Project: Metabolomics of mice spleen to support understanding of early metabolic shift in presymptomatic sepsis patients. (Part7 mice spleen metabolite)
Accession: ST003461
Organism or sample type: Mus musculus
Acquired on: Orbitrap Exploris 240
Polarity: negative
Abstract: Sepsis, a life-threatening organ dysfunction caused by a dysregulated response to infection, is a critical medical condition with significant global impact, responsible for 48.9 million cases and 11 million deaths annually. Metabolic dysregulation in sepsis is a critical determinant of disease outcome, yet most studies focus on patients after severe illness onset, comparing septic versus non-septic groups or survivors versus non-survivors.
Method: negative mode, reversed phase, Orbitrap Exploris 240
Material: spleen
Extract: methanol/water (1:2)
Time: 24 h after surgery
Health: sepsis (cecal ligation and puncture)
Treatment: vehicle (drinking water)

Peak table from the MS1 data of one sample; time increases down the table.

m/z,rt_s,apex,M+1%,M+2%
345.125,380,2.2e5,-,-
475.011,380,2.1e5,-,-
556.241,380,2.1e5,-,-
596.378,380,2.0e5,-,-
608.367,380,1.9e5,-,-
220.065,380,1.9e5,-,-
365.131,380,1.9e5,-,-
397.068,380,1.7e5,-,-
415.220,380,1.6e5,-,-
320.162,380,1.4e5,-,-
358.084,380,1.4e5,-,-
571.214,380,1.3e5,-,-
387.056,380,1.1e5,-,-
480.208,380,9.9e4,-,-
255.152,380,9.5e4,-,-
741.404,380,8.3e4,-,-
130.087,380,7.2e4,-,-
273.163,380,6.8e4,-,-
314.209,381,5.9e5,-,-
544.372,381,3.9e5,-,-
576.226,381,3.1e5,-,-
727.336,381,2.9e5,-,-
328.073,381,2.6e5,-,-
359.173,381,1.3e5,-,-
318.044,381,1.1e5,-,-
796.413,381,1.1e5,-,-
362.054,381,8.4e4,-,-
492.197,381,7.6e4,-,-
442.066,381,7.3e4,-,-
438.073,381,7.0e4,-,-
834.402,381,2.5e5,74,-
859.444,381,2.3e5,103,-
560.367,381,2.1e5,-,-
383.230,381,9.4e4,-,-
621.363,381,9.2e4,-,-
165.019,382,3.4e5,10,-
691.817,382,3.2e5,70,-
121.029,382,1.6e5,-,-
380.183,382,1.4e5,-,-
429.172,382,8.8e4,-,-
391.199,382,8.5e4,-,-
437.204,382,8.5e4,-,-
342.167,382,7.6e4,-,-
505.192,383,3.5e5,24,-
493.304,383,3.2e5,-,-
427.175,383,2.7e5,-,-
398.034,383,2.5e5,-,-
454.195,383,1.7e5,-,-
625.819,383,1.5e5,53,-
691.392,383,1.1e5,-,-
592.221,383,8.8e4,-,-
430.177,383,7.3e4,-,-
476.217,383,7.2e4,-,-
389.013,383,7.1e4,-,-
408.063,383,4.0e5,22,-
331.141,383,3.5e5,-,-
260.104,383,3.2e5,15,-
595.271,383,2.9e5,-,-
527.287,383,2.8e5,-,-
517.255,383,2.6e5,26,48
528.268,383,2.1e5,-,-
648.301,383,2.0e5,58,-
762.429,383,1.7e5,-,-
481.279,383,1.6e5,-,-
485.223,383,1.4e5,-,-
259.130,383,1.3e5,-,-
544.275,383,1.3e5,36,-
402.178,383,1.1e5,-,-
833.467,383,1.0e5,-,-
363.065,383,8.8e4,-,-
772.457,383,7.0e4,-,-
353.036,383,6.9e4,-,-
364.188,384,4.2e5,21,52
755.367,384,2.6e5,86,-
346.181,384,2.6e5,-,-
401.204,384,1.1e5,-,-
460.173,384,9.7e4,-,-
478.181,384,7.5e4,-,-
293.114,385,6.0e5,15,-
261.088,385,5.0e5,13,-
344.219,385,4.2e5,18,-
709.859,385,4.0e5,79,-
444.197,385,2.7e5,20,-
473.208,385,1.4e5,-,-
456.294,385,1.3e5,-,-
772.845,385,1.1e5,-,-
438.037,385,1.0e5,-,-
376.209,385,8.8e4,-,-
437.252,385,7.6e4,-,-
393.199,385,6.8e4,-,-
304.130,385,5.4e5,16,-
690.347,385,4.9e5,36,-
340.118,385,4.1e5,-,-
539.258,385,3.5e5,26,-
315.097,385,3.1e5,-,-
419.042,385,3.0e5,-,-
375.121,385,2.4e5,-,-
409.013,385,1.2e5,-,-
374.045,385,1.2e5,-,-
824.500,385,1.1e5,-,-
342.107,385,1.0e5,-,-
376.040,385,7.5e4,-,-
458.212,385,7.1e4,-,-
406.050,386,3.4e5,-,-
396.022,386,2.0e5,-,-
125.873,386,1.4e5,-,-
483.208,386,1.1e5,-,-
127.870,386,7.9e4,-,-
490.231,386,7.6e4,-,-
513.305,386,7.2e4,-,-
418.123,386,6.6e4,-,-
555.286,387,2.6e5,34,-
778.459,387,2.5e5,41,-
651.302,387,1.3e5,-,-
788.935,387,5.8e5,93,-
438.073,387,5.2e5,17,-
761.385,387,3.1e5,43,-
393.076,387,2.6e5,-,-
383.047,387,2.6e5,-,-
428.045,387,2.4e5,-,-
715.824,387,2.3e5,90,-
300.136,387,2.2e5,-,-
361.138,387,1.9e5,-,-
418.016,387,1.1e5,-,-
360.177,387,8.7e4,-,-
420.012,387,8.2e4,-,-
582.276,387,6.9e4,-,-
330.204,388,4.9e5,11,-
332.125,388,4.6e5,-,-
584.255,388,2.0e5,-,-
334.177,388,1.1e5,-,-
548.237,388,8.6e4,41,-
350.185,388,7.8e4,-,-
598.321,388,7.6e4,-,-
428.202,389,2.2e5,-,-
537.330,389,1.9e5,-,-
213.964,389,1.9e5,-,-
427.220,389,1.4e5,-,-
419.241,389,1.1e5,-,-
487.351,389,5.9e5,-,-
378.065,389,4.3e5,-,-
343.096,389,2.0e5,-,-
380.062,389,1.3e5,-,-
357.164,389,1.2e5,-,-
239.903,389,1.2e5,-,-
322.141,389,1.2e5,-,-
333.068,389,1.1e5,-,-
369.044,389,1.1e5,-,-
311.159,389,1.0e5,-,-
436.134,389,1.0e5,-,-
368.036,389,1.0e5,-,-
890.979,389,1.0e5,-,-
848.919,389,9.1e4,-,-
357.214,389,9.0e4,-,-
358.117,389,7.8e4,-,-
550.252,389,7.7e4,-,-
505.307,390,5.0e5,-,-
136.910,390,2.6e5,-,-
368.142,390,2.2e5,-,-
395.161,390,1.7e5,-,-
348.158,390,1.1e5,-,-
370.139,390,7.1e4,-,-
375.121,391,5.9e5,15,-
419.197,391,5.0e5,-,-
396.022,391,4.8e5,15,29
594.301,391,4.3e5,-,-
456.294,391,2.7e5,18,-
371.266,391,2.6e5,-,-
427.256,391,2.2e5,-,-
361.053,391,1.3e5,-,-
533.191,391,1.2e5,-,-
784.363,391,8.9e4,-,-
387.001,391,8.9e4,-,-
329.115,391,8.7e4,-,-
318.110,391,4.8e5,-,-
499.239,391,4.4e5,26,-
596.313,391,3.2e5,-,-
421.222,391,2.6e5,-,-
507.319,391,1.6e5,-,-
448.242,391,1.4e5,-,-
790.885,391,1.1e5,77,-
271.166,391,1.1e5,-,-
423.220,391,1.0e5,-,-
647.381,391,9.6e4,40,-
431.251,391,9.1e4,-,-
400.170,391,8.7e4,-,-
444.227,391,7.9e4,-,-
649.394,392,6.3e5,35,-
377.133,392,6.2e5,15,-
385.246,392,5.9e5,21,-
286.177,392,5.4e5,17,-
616.177,392,5.3e5,-,-
626.205,392,5.3e5,-,-
300.193,392,5.0e5,16,-
363.065,392,4.9e5,-,-
230.997,392,4.5e5,-,-
307.130,392,3.1e5,-,-
331.128,392,3.1e5,-,-
399.273,392,2.9e5,-,-
353.036,392,2.6e5,-,-
550.325,392,2.4e5,-,-
580.200,392,2.3e5,-,-
388.005,392,2.1e5,-,-
404.068,392,1.8e5,-,-
365.065,392,1.8e5,-,-
389.012,392,1.8e5,-,-
399.115,392,1.6e5,-,-
406.067,392,1.4e5,-,-
348.118,392,1.3e5,-,-
300.099,392,1.2e5,-,-
431.052,392,1.2e5,-,-
362.057,392,1.2e5,-,-
722.831,392,1.2e5,89,-
203.082,392,1.1e5,-,-
391.009,392,1.0e5,-,-
392.219,392,1.0e5,-,-
390.002,392,9.7e4,-,-
379.109,392,9.3e4,-,-
508.995,392,9.2e4,-,-
651.303,392,7.5e4,-,-
476.050,392,6.8e4,-,-
916.460,393,4.0e5,124,-
362.172,393,3.8e5,17,-
608.367,393,3.5e5,-,-
188.093,393,2.7e5,-,-
443.251,393,2.6e5,-,-
440.035,393,2.1e5,-,-
878.118,393,1.9e5,106,-
409.105,393,1.4e5,-,-
414.236,393,1.2e5,-,-
358.198,393,1.0e5,-,-
411.261,393,7.9e4,-,-
366.146,393,1.5e5,-,-
430.006,393,1.1e5,-,-
528.230,393,1.0e5,-,-
760.427,393,9.8e4,54,-
406.198,393,8.7e4,-,-
371.173,393,7.3e4,-,-
483.237,393,6.8e4,-,-
343.199,394,4.2e5,18,-
594.351,394,1.1e5,-,-
457.192,394,9.6e4,-,-
868.424,394,6.6e4,-,-
366.180,394,3.0e5,-,-
447.074,394,2.8e5,-,-
416.144,394,2.2e5,-,-
393.199,394,2.1e5,-,-
437.045,394,1.3e5,-,-
834.458,394,9.9e4,-,-
389.186,394,8.9e4,-,-
574.383,395,3.2e5,34,-
316.188,395,3.2e5,-,-
334.178,395,2.1e5,-,-
546.330,395,2.0e5,-,-
472.058,395,1.9e5,-,-
402.076,395,1.2e5,-,-
417.031,395,9.3e4,-,-
654.334,395,8.5e4,-,-
392.183,395,7.1e4,-,-
630.294,395,6.8e4,-,-
576.239,396,6.4e5,29,-
357.164,396,4.1e5,11,-
571.314,396,4.1e5,-,-
368.036,396,3.3e5,39,68
624.226,396,2.5e5,-,-
375.171,396,2.0e5,-,-
538.245,396,1.9e5,-,-
372.099,396,1.8e5,-,-
427.060,396,1.7e5,-,-
359.141,396,1.7e5,-,-
395.122,396,1.6e5,-,-
725.409,396,1.6e5,79,-
279.148,396,8.9e4,-,-
401.071,396,8.2e4,-,-
199.182,396,7.9e4,-,-
376.070,396,7.4e4,-,-
413.204,396,4.2e5,-,-
343.096,396,4.1e5,15,46
456.295,396,4.0e5,-,-
311.159,396,3.9e5,13,-
333.068,396,2.1e5,-,-
615.445,396,2.1e5,-,-
379.146,396,1.9e5,-,-
403.201,396,1.8e5,19,-
645.811,396,1.7e5,72,-
544.372,396,1.7e5,-,-
411.084,396,1.7e5,-,-
342.088,396,1.6e5,-,-
530.356,396,1.5e5,-,-
384.099,396,1.5e5,-,-
386.099,396,1.4e5,-,-
489.027,396,1.4e5,139,-
647.379,396,1.1e5,33,-
660.374,396,9.6e4,-,-
328.149,396,9.6e4,-,-
645.421,396,9.5e4,-,-
112.988,396,9.0e4,-,-
335.065,396,7.6e4,-,-
471.191,396,7.4e4,-,-
203.087,396,6.6e4,-,-
631.404,396,6.6e4,-,-
530.187,397,2.5e5,-,-
366.146,397,2.4e5,-,-
497.223,397,2.1e5,-,-
485.260,397,2.1e5,17,-
558.388,397,1.8e5,-,-
479.190,397,1.8e5,-,-
627.409,397,1.4e5,-,-
439.254,397,1.2e5,-,-
272.162,397,1.2e5,-,-
462.200,397,1.2e5,-,-
429.236,397,1.1e5,-,-
416.193,397,1.1e5,-,-
570.327,397,1.0e5,-,-
519.208,398,2.5e5,-,-
314.209,398,2.2e5,-,-
517.195,398,2.1e5,26,-
441.191,398,1.7e5,-,-
360.214,398,1.6e5,-,-
350.185,398,1.3e5,-,-
378.203,398,1.3e5,-,-
467.261,398,1.1e5,-,-
439.179,398,1.1e5,-,-
428.202,398,9.5e4,-,-
545.204,398,7.7e4,-,-
259.130,398,5.7e5,-,-
390.204,398,4.2e5,17,-
555.315,398,1.7e5,33,-
348.193,398,7.0e4,-,-
373.123,399,1.6e5,-,-
229.119,399,1.1e5,-,-
360.196,400,3.9e5,15,-
292.130,400,3.6e5,-,-
334.123,400,2.9e5,16,-
279.084,400,2.5e5,-,-
440.202,400,2.1e5,-,-
494.222,400,1.7e5,-,-
598.271,400,1.5e5,-,-
474.189,400,1.4e5,-,-
414.186,400,1.3e5,-,-
316.188,400,1.3e5,-,-
260.104,400,1.1e5,-,-
484.278,400,1.1e5,-,-
243.135,400,8.6e4,-,-
159.066,400,8.3e4,-,-
547.274,400,7.8e4,-,-
428.252,400,7.4e4,-,-
241.119,400,4.1e5,-,-
391.220,400,3.7e5,-,-
380.230,400,2.2e5,17,-
441.236,400,1.7e5,-,-
590.357,400,1.0e5,-,-
396.211,400,9.5e4,-,-
428.149,400,9.0e4,-,-
570.387,400,8.7e4,-,-
464.199,400,7.9e4,-,-
355.112,400,6.9e4,-,-
954.803,401,3.8e5,123,-
916.460,401,2.5e5,137,-
333.068,401,1.5e5,-,-
344.183,401,1.1e5,-,-
508.314,401,7.3e4,-,-
100.934,402,5.2e5,-,-
586.268,402,5.0e5,-,-
357.164,402,4.0e5,13,-
576.239,402,3.1e5,-,-
343.096,402,2.8e5,-,-
311.159,402,2.1e5,-,-
368.036,402,2.1e5,-,-
624.344,402,1.6e5,-,-
505.303,402,1.5e5,-,-
370.033,402,1.3e5,-,-
384.099,402,1.2e5,-,-
411.083,402,1.1e5,-,-
386.099,402,1.0e5,-,-
379.146,402,9.9e4,-,-
342.088,402,9.8e4,-,-
883.936,402,9.5e4,94,-
430.006,402,4.0e5,-,-
409.105,402,3.8e5,-,-
364.188,402,3.4e5,-,-
330.204,402,3.3e5,-,-
591.232,402,2.5e5,-,-
363.100,402,1.5e5,-,-
432.003,402,1.5e5,-,-
395.037,402,1.4e5,-,-
444.196,402,1.4e5,-,-
419.977,402,1.2e5,-,-
431.087,402,7.3e4,-,-
421.974,403,8.3e4,-,-
273.146,404,5.9e5,11,-
427.256,404,6.6e4,-,-
405.251,404,3.5e5,21,-
490.182,404,1.7e5,-,-
412.165,404,8.6e4,-,-
371.230,404,8.1e4,-,-
332.162,404,6.7e4,-,-
492.197,405,1.5e5,-,-
121.029,405,1.4e5,-,-
452.238,405,9.0e4,-,-
